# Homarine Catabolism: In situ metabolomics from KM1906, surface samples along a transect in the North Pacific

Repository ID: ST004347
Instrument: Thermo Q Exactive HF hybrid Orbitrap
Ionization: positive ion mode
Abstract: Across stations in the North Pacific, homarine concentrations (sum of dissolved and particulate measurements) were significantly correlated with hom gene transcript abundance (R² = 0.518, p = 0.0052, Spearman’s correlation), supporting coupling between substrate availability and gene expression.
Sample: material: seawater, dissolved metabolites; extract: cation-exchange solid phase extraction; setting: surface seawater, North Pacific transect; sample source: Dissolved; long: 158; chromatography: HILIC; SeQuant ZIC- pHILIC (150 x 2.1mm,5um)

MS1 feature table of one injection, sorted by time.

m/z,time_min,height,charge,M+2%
171.960,20.33,1.6e4,-,-
111.081,20.33,1.5e4,-,-
230.140,20.33,1.5e4,-,-
213.077,20.35,2.2e4,-,-
125.082,20.36,1.9e4,-,-
166.050,20.36,1.7e4,-,-
178.903,20.36,1.6e4,-,-
84.045,20.38,1.9e4,-,-
482.837,20.38,1.9e4,-,-
234.116,20.38,1.7e4,-,-
261.121,20.38,1.6e4,-,-
128.082,20.38,1.4e4,-,-
115.076,20.39,1.8e4,-,-
72.045,20.39,1.5e4,-,-
208.934,20.41,3.7e4,-,-
113.060,20.41,2.0e4,-,-
98.061,20.41,2.0e4,-,-
130.933,20.41,1.8e4,-,-
355.368,20.41,1.8e4,-,-
303.903,20.41,1.8e4,-,-
202.144,20.41,1.7e4,-,-
404.859,20.41,1.6e4,-,-
108.081,20.41,1.6e4,-,-
311.945,20.42,2.3e4,-,-
214.984,20.42,2.0e4,-,-
304.248,20.42,1.4e4,-,-
412.889,20.44,1.9e4,-,-
416.374,20.44,1.5e4,-,-
169.086,20.45,1.6e4,-,-
128.144,20.45,1.5e4,-,-
379.901,20.45,1.4e4,-,-
67.042,20.47,1.6e4,-,-
143.011,20.48,2.0e4,-,-
125.108,20.50,1.8e4,-,-
111.081,20.52,1.8e4,-,-
301.885,20.52,1.5e4,-,-
294.972,20.53,2.3e4,-,-
552.871,20.53,2.0e4,-,-
226.904,20.53,1.8e4,-,-
279.915,20.53,1.7e4,-,-
164.971,20.53,1.6e4,-,-
274.944,20.53,1.5e4,-,-
140.107,20.53,1.5e4,-,-
128.093,20.55,2.4e4,-,-
462.147,20.55,1.7e4,-,-
353.906,20.55,1.6e4,-,-
340.866,20.55,1.6e4,-,-
421.873,20.55,1.6e4,-,-
480.858,20.55,1.4e4,-,-
124.041,20.58,2.4e4,-,-
298.902,20.58,2.0e4,-,-
380.859,20.58,2.0e4,-,-
151.112,20.58,1.9e4,-,-
151.097,20.58,1.7e4,-,-
176.962,20.58,1.7e4,-,-
125.096,20.58,1.5e4,-,-
102.055,20.58,1.4e4,-,-
141.051,20.59,7.0e4,-,-
335.978,20.59,1.9e4,-,-
185.117,20.59,1.5e4,-,-
182.027,20.61,1.8e4,-,-
335.945,20.61,1.7e4,-,-
325.897,20.61,1.6e4,-,-
210.930,20.61,1.6e4,-,-
232.114,20.62,1.7e4,-,-
128.082,20.62,1.7e4,-,-
89.060,20.64,1.8e4,-,-
183.102,20.64,1.7e4,-,-
424.264,20.66,1.4e4,-,-
197.009,20.67,1.5e4,-,-
312.041,20.69,1.6e4,-,-
390.964,20.70,1.8e4,-,-
185.154,20.70,1.6e4,-,-
338.870,20.72,1.8e4,-,-
496.872,20.73,2.1e4,-,-
447.347,20.73,2.0e4,-,-
473.898,20.73,1.7e4,-,-
475.893,20.73,1.6e4,-,-
336.326,20.73,1.5e4,-,-
82.014,20.73,1.5e4,-,-
456.883,20.76,2.1e4,-,-
246.923,20.76,1.6e4,-,-
94.046,20.76,1.6e4,-,-
130.933,20.76,1.5e4,-,-
392.960,20.76,1.4e4,-,-
77.039,20.78,5.3e4,-,-
124.041,20.78,3.2e4,-,-
139.075,20.80,1.7e4,-,-
84.045,20.80,1.4e4,-,-
211.097,20.81,1.9e4,-,-
158.118,20.81,1.5e4,-,-
218.984,20.84,2.2e4,-,-
233.968,20.84,2.1e4,-,-
249.185,20.84,1.6e4,-,-
356.280,20.84,1.5e4,-,-
72.045,20.84,1.4e4,-,-
116.107,20.86,6.5e4,-,-
453.881,20.86,2.2e4,-,-
298.910,20.87,1.9e4,-,-
265.177,20.89,2.2e4,-,-
183.975,20.89,1.6e4,-,-
278.995,20.89,1.5e4,-,-
188.942,20.90,1.7e4,-,-
526.884,20.90,1.7e4,-,-
227.245,20.92,2.2e4,-,-
456.883,20.92,2.2e4,-,-
212.165,20.92,1.9e4,-,-
232.114,20.92,1.9e4,-,-
104.107,20.92,1.7e4,-,-
102.055,20.92,1.6e4,-,-
188.128,20.93,1.6e4,-,-
75.094,20.93,1.6e4,-,-
398.913,20.93,1.5e4,-,-
274.959,20.93,1.4e4,-,-
232.912,20.95,1.7e4,-,-
261.121,20.95,1.4e4,-,-
340.268,20.97,1.8e4,-,-
178.123,20.97,1.4e4,-,-
274.994,20.98,2.0e4,-,-
179.010,20.98,1.6e4,-,-
300.977,20.98,1.6e4,-,-
446.830,20.98,1.5e4,-,-
252.929,21.00,1.9e4,-,-
298.902,21.00,1.8e4,-,-
230.140,21.00,1.8e4,-,-
165.068,21.00,1.8e4,-,-
379.901,21.00,1.5e4,-,-
67.042,21.00,1.4e4,-,-
124.041,21.01,2.8e4,-,-
447.926,21.01,2.0e4,-,-
212.212,21.03,1.9e4,-,-
257.968,21.03,1.6e4,-,-
240.142,21.03,1.5e4,-,-
174.113,21.04,1.6e4,-,-
164.971,21.09,1.5e4,-,-
412.889,21.11,1.7e4,-,-
101.080,21.11,1.6e4,-,-
125.091,21.15,2.0e4,-,-
176.962,21.15,1.8e4,-,-
216.160,21.15,1.7e4,-,-
88.022,21.15,1.6e4,-,-
568.854,21.15,1.4e4,-,-
227.243,21.17,1.9e4,-,-
421.873,21.18,1.6e4,-,-
148.112,21.20,1.6e4,-,-
259.916,21.21,2.4e4,-,-
183.940,21.21,1.6e4,-,-
404.859,21.21,1.5e4,-,-
419.894,21.23,1.7e4,-,-
181.939,21.25,3.4e4,-,-
336.860,21.25,2.5e4,-,-
222.966,21.25,1.8e4,-,-
91.030,21.25,1.5e4,-,-
141.051,21.26,6.1e4,-,-
209.154,21.26,1.8e4,-,-
156.138,21.28,1.6e4,-,-
143.049,21.28,1.4e4,-,-
352.922,21.29,1.8e4,-,-
280.162,21.29,1.7e4,-,-
104.107,21.29,1.6e4,-,-
414.837,21.31,2.0e4,-,-
111.040,21.31,1.7e4,-,-
178.903,21.31,1.4e4,-,-
195.122,21.32,1.8e4,-,-
185.154,21.37,1.6e4,-,-
188.948,21.39,1.4e4,-,-
303.903,21.42,1.6e4,-,-
416.374,21.43,1.7e4,-,-
188.942,21.43,1.6e4,-,-
157.086,21.43,1.5e4,-,-
159.149,21.45,1.9e4,-,-
169.086,21.46,1.6e4,-,-
146.926,21.49,1.7e4,-,-
227.243,21.49,1.6e4,-,-
102.034,21.49,1.5e4,-,-
170.154,21.51,1.7e4,-,-
163.033,21.51,1.7e4,-,-
294.972,21.51,1.6e4,-,-
73.065,21.51,1.5e4,-,-
91.030,21.51,1.5e4,-,-
298.902,21.53,1.4e4,-,-
211.097,21.57,1.8e4,-,-
122.060,21.57,1.4e4,-,-
166.050,21.59,1.5e4,-,-
187.945,21.60,1.6e4,-,-
334.865,21.64,1.7e4,-,-
333.056,21.64,1.6e4,-,-
129.091,21.65,1.5e4,-,-
174.113,21.67,2.0e4,-,-
126.053,21.68,1.7e4,-,-
104.107,21.68,1.5e4,-,-
234.116,21.68,1.5e4,-,-
128.093,21.70,1.4e4,-,-
158.118,21.71,1.4e4,-,-
124.042,21.73,3.2e4,-,-
420.332,21.73,1.6e4,-,-
240.142,21.74,1.4e4,-,-
185.117,21.74,1.4e4,-,-
159.065,21.76,1.9e4,-,-
173.081,21.76,1.8e4,-,-
442.901,21.76,1.8e4,-,-
178.903,21.76,1.8e4,-,-
290.884,21.76,1.4e4,-,-
141.051,21.77,5.6e4,-,-
302.882,21.77,1.8e4,-,-
453.881,21.77,1.8e4,-,-
304.248,21.79,2.1e4,-,-
464.883,21.79,1.8e4,-,-
139.075,21.79,1.7e4,-,-
197.154,21.79,1.5e4,-,-
322.867,21.84,1.9e4,-,-
183.102,21.85,1.8e4,-,-
227.246,21.87,2.1e4,-,-
195.975,21.87,1.5e4,-,-
129.066,21.87,1.4e4,-,-
174.113,21.88,1.4e4,-,-
87.067,21.91,1.5e4,-,-
